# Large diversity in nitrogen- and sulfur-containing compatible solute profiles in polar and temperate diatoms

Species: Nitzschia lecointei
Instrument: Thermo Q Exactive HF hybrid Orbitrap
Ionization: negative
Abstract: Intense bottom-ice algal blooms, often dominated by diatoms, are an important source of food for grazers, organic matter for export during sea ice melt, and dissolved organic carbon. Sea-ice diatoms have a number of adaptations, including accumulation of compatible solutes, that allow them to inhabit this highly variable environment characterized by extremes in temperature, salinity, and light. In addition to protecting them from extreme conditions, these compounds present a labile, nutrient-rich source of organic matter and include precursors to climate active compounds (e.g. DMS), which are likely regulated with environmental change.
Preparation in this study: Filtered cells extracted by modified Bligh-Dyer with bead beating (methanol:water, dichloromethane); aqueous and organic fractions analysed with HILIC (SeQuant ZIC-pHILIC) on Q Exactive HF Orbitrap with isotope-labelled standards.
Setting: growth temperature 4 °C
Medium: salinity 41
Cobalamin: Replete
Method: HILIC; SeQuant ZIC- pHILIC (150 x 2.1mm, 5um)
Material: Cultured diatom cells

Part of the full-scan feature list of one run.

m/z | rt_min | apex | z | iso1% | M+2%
100.039 | 0.08 | 6.2e5 | - | - | -
112.003 | 0.08 | 5.3e5 | - | - | -
121.028 | 0.08 | 4.5e5 | - | - | -
141.020 | 0.08 | 4.2e5 | - | - | -
128.034 | 0.08 | 3.8e5 | - | - | -
101.023 | 0.08 | 2.9e5 | - | - | -
112.014 | 0.08 | 2.6e5 | - | - | -
138.019 | 0.08 | 2.2e5 | - | - | -
98.955 | 0.08 | 1.7e5 | - | - | -
109.941 | 0.10 | 7.1e5 | - | - | -
88.003 | 0.10 | 6.8e5 | - | - | -
124.014 | 0.10 | 6.4e5 | - | - | -
84.950 | 0.10 | 4.8e5 | - | - | -
63.991 | 0.10 | 4.5e5 | - | - | -
99.008 | 0.10 | 3.2e5 | - | - | -
101.982 | 0.10 | 2.7e5 | - | - | -
115.039 | 0.10 | 2.6e5 | - | - | -
123.008 | 0.10 | 2.0e5 | - | - | -
92.049 | 0.10 | 2.0e5 | - | - | -
113.023 | 0.10 | 1.4e5 | - | - | -
139.003 | 0.10 | 1.3e5 | - | - | -
146.024 | 0.10 | 1.2e5 | - | - | -
129.055 | 0.10 | 6.4e4 | - | - | -
73.016 | 0.12 | 3.5e5 | - | - | -
100.925 | 0.12 | 8.0e4 | - | - | -
112.985 | 0.13 | 1.3e5 | - | - | -
138.910 | 0.15 | 3.3e5 | - | - | -
227.202 | 0.15 | 1.2e5 | - | - | -
201.906 | 0.15 | 9.3e4 | - | - | -
116.933 | 0.16 | 4.6e5 | - | - | -
146.965 | 0.16 | 2.4e5 | - | - | -
129.018 | 0.16 | 1.6e5 | - | - | -
116.959 | 0.16 | 1.5e5 | - | - | -
60.869 | 0.18 | 5.8e5 | - | - | -
87.044 | 0.20 | 3.5e5 | - | - | -
164.035 | 0.20 | 1.4e5 | - | - | -
239.140 | 0.20 | 9.3e4 | - | - | -
265.148 | 0.21 | 8.6e4 | - | - | -
91.021 | 0.23 | 2.0e5 | - | - | -
256.847 | 0.23 | 1.3e5 | - | - | -
121.051 | 0.24 | 4.4e5 | - | - | -
118.040 | 0.24 | 2.7e5 | - | - | -
147.067 | 0.24 | 1.8e5 | - | - | -
163.062 | 0.24 | 1.5e5 | - | - | -
61.002 | 0.26 | 5.6e5 | - | - | -
61.998 | 0.26 | 1.7e5 | - | - | -
132.056 | 0.28 | 7.0e5 | - | - | -
120.056 | 0.28 | 4.4e5 | - | - | -
171.067 | 0.28 | 2.6e5 | - | - | -
133.051 | 0.28 | 2.3e5 | - | - | -
130.040 | 0.28 | 2.1e5 | - | - | -
159.067 | 0.28 | 1.8e5 | - | - | -
227.620 | 0.28 | 1.8e5 | - | - | -
122.967 | 0.28 | 1.2e5 | - | - | -
157.051 | 0.28 | 1.1e5 | - | - | -
214.080 | 0.29 | 1.8e5 | - | - | -
60.869 | 0.31 | 5.5e5 | - | - | -
74.024 | 0.31 | 1.3e5 | - | - | -
204.913 | 0.31 | 1.3e5 | - | - | -
61.017 | 0.32 | 2.0e5 | - | - | -
154.087 | 0.32 | 1.6e5 | - | - | -
60.979 | 0.35 | 2.8e5 | - | - | -
61.010 | 0.35 | 1.5e5 | - | - | -
141.001 | 0.35 | 1.2e5 | - | - | -
90.970 | 0.35 | 1.1e5 | - | - | -
162.959 | 0.35 | 1.1e5 | - | - | -
227.616 | 0.37 | 2.1e5 | - | - | -
60.973 | 0.37 | 1.4e5 | - | - | -
112.985 | 0.38 | 9.1e4 | - | - | -
227.612 | 0.40 | 2.0e5 | - | - | -
60.978 | 0.41 | 2.7e5 | - | - | -
61.027 | 0.43 | 3.1e5 | - | - | -
111.055 | 0.43 | 1.5e5 | - | - | -
244.875 | 0.43 | 1.3e5 | - | - | -
134.894 | 0.45 | 4.3e5 | - | - | -
196.903 | 0.45 | 1.4e5 | - | - | -
115.039 | 0.45 | 1.3e5 | - | - | -
88.987 | 0.46 | 1.4e5 | - | - | -
61.004 | 0.48 | 2.1e5 | - | - | -
195.905 | 0.49 | 3.4e5 | - | - | -
228.932 | 0.49 | 1.5e5 | - | - | -
256.847 | 0.49 | 1.4e5 | - | - | -
172.957 | 0.49 | 1.4e5 | - | - | -
60.957 | 0.51 | 3.0e5 | - | - | -
80.011 | 0.51 | 1.6e5 | - | - | -
102.055 | 0.51 | 1.1e5 | - | - | -
157.015 | 0.54 | 5.2e5 | - | - | -
210.059 | 0.54 | 4.7e5 | - | - | -
61.027 | 0.54 | 3.2e5 | - | - | -
141.001 | 0.54 | 2.6e5 | - | - | -
61.010 | 0.54 | 2.1e5 | - | - | -
64.000 | 0.54 | 1.6e5 | - | - | -
178.902 | 0.56 | 1.8e5 | - | - | -
60.869 | 0.57 | 6.7e5 | - | - | -
65.013 | 0.57 | 5.7e5 | - | - | -
92.024 | 0.57 | 4.8e5 | - | - | -
121.051 | 0.57 | 4.2e5 | - | - | -
82.029 | 0.57 | 4.1e5 | - | - | -
136.051 | 0.57 | 3.6e5 | - | - | -
148.051 | 0.57 | 3.5e5 | - | - | -
81.045 | 0.57 | 3.1e5 | - | - | -
110.035 | 0.57 | 2.5e5 | - | - | -
150.066 | 0.57 | 2.4e5 | - | - | -
95.024 | 0.57 | 1.6e5 | - | - | -
145.051 | 0.59 | 5.6e5 | - | - | -
105.045 | 0.59 | 4.7e5 | - | - | -
120.056 | 0.59 | 4.4e5 | - | - | -
118.040 | 0.59 | 3.8e5 | - | - | -
130.040 | 0.59 | 3.7e5 | - | - | -
131.035 | 0.59 | 3.4e5 | - | - | -
123.055 | 0.59 | 3.2e5 | - | - | -
133.051 | 0.59 | 3.1e5 | - | - | -
157.051 | 0.59 | 3.0e5 | - | - | -
134.035 | 0.59 | 2.6e5 | - | - | -
171.067 | 0.59 | 2.5e5 | - | - | -
186.078 | 0.59 | 1.7e5 | - | - | -
162.067 | 0.59 | 1.7e5 | - | - | -
189.078 | 0.59 | 1.1e5 | - | - | -
227.606 | 0.60 | 2.2e5 | - | - | -
192.911 | 0.60 | 1.4e5 | - | - | -
60.978 | 0.62 | 3.5e5 | - | - | -
90.970 | 0.63 | 1.2e5 | - | - | -
92.049 | 0.65 | 2.0e5 | - | - | -
60.974 | 0.65 | 1.8e5 | - | - | -
277.145 | 0.67 | 1.2e5 | - | - | -
283.630 | 0.67 | 8.3e4 | - | - | -
272.884 | 0.68 | 2.6e5 | - | - | -
239.140 | 0.68 | 1.1e5 | - | - | -
205.160 | 0.70 | 6.5e5 | - | - | -
60.979 | 0.70 | 2.3e5 | - | - | -
227.601 | 0.73 | 1.9e5 | - | - | -
88.003 | 0.76 | 1.6e5 | - | - | -
61.001 | 0.81 | 7.1e5 | - | - | -
227.598 | 0.81 | 2.2e5 | - | - | -
61.004 | 0.81 | 2.1e5 | - | - | -
81.045 | 0.81 | 1.6e5 | - | - | -
61.004 | 0.84 | 2.3e5 | - | - | -
150.066 | 0.84 | 1.8e5 | - | - | -
111.055 | 0.87 | 1.7e5 | - | - | -
61.017 | 0.90 | 1.8e5 | - | - | -
196.903 | 0.90 | 1.1e5 | - | - | -
227.594 | 0.91 | 2.2e5 | - | - | -
115.075 | 0.91 | 2.0e5 | - | - | -
61.027 | 0.93 | 2.8e5 | - | - | -
162.959 | 0.93 | 1.1e5 | - | - | -
136.051 | 0.95 | 1.4e5 | - | - | -
297.153 | 0.95 | 1.1e5 | - | - | -
163.062 | 0.96 | 2.0e5 | - | - | -
99.019 | 0.96 | 1.5e5 | - | - | -
89.023 | 0.96 | 1.1e5 | - | - | -
171.067 | 0.96 | 1.1e5 | - | - | -
60.974 | 0.99 | 1.6e5 | - | - | -
293.176 | 0.99 | 1.2e5 | - | - | -
90.970 | 0.99 | 9.0e4 | - | - | -
71.013 | 1.03 | 1.2e5 | - | - | -
122.967 | 1.07 | 1.0e5 | - | - | -
61.027 | 1.09 | 2.5e5 | - | - | -
64.000 | 1.09 | 1.5e5 | - | - | -
227.590 | 1.10 | 2.0e5 | - | - | -
239.140 | 1.10 | 8.3e4 | - | - | -
60.957 | 1.14 | 3.6e5 | - | - | -
145.051 | 1.15 | 6.7e5 | - | - | -
92.024 | 1.15 | 5.9e5 | - | - | -
68.013 | 1.15 | 5.4e5 | - | - | -
82.029 | 1.15 | 5.2e5 | - | - | -
105.045 | 1.15 | 4.9e5 | - | - | -
86.024 | 1.15 | 4.9e5 | - | - | -
121.051 | 1.15 | 4.3e5 | - | - | -
136.051 | 1.15 | 4.1e5 | - | - | -
134.035 | 1.15 | 3.6e5 | - | - | -
81.045 | 1.15 | 3.3e5 | - | - | -
110.035 | 1.15 | 3.0e5 | - | - | -
99.019 | 1.15 | 2.9e5 | - | - | -
150.066 | 1.15 | 2.9e5 | - | - | -
133.051 | 1.15 | 2.7e5 | - | - | -
157.051 | 1.15 | 2.0e5 | - | - | -
107.024 | 1.15 | 1.8e5 | - | - | -
188.939 | 1.17 | 1.7e5 | - | - | -
84.008 | 1.17 | 1.7e5 | - | - | -
101.023 | 1.17 | 1.1e5 | - | - | -
112.984 | 1.17 | 9.8e4 | - | - | -
192.911 | 1.20 | 1.4e5 | - | - | -
88.987 | 1.20 | 1.4e5 | - | - | -
60.979 | 1.25 | 2.4e5 | - | - | -
72.992 | 1.25 | 1.3e5 | - | - | -
158.008 | 1.26 | 4.5e5 | - | - | -
164.035 | 1.29 | 1.4e5 | - | - | -
219.175 | 1.29 | 8.7e4 | - | - | -
61.027 | 1.31 | 2.9e5 | - | - | -
210.059 | 1.31 | 2.9e5 | - | - | -
238.128 | 1.31 | 1.1e5 | - | - | -
60.869 | 1.34 | 6.0e5 | - | - | -
130.040 | 1.34 | 2.4e5 | - | - | -
227.584 | 1.34 | 2.1e5 | - | - | -
192.911 | 1.36 | 1.6e5 | - | - | -
293.177 | 1.36 | 1.2e5 | - | - | -
64.000 | 1.37 | 1.7e5 | - | - | -
60.979 | 1.39 | 3.5e5 | - | - | -
61.005 | 1.39 | 2.3e5 | - | - | -
206.163 | 1.39 | 1.4e5 | - | - | -
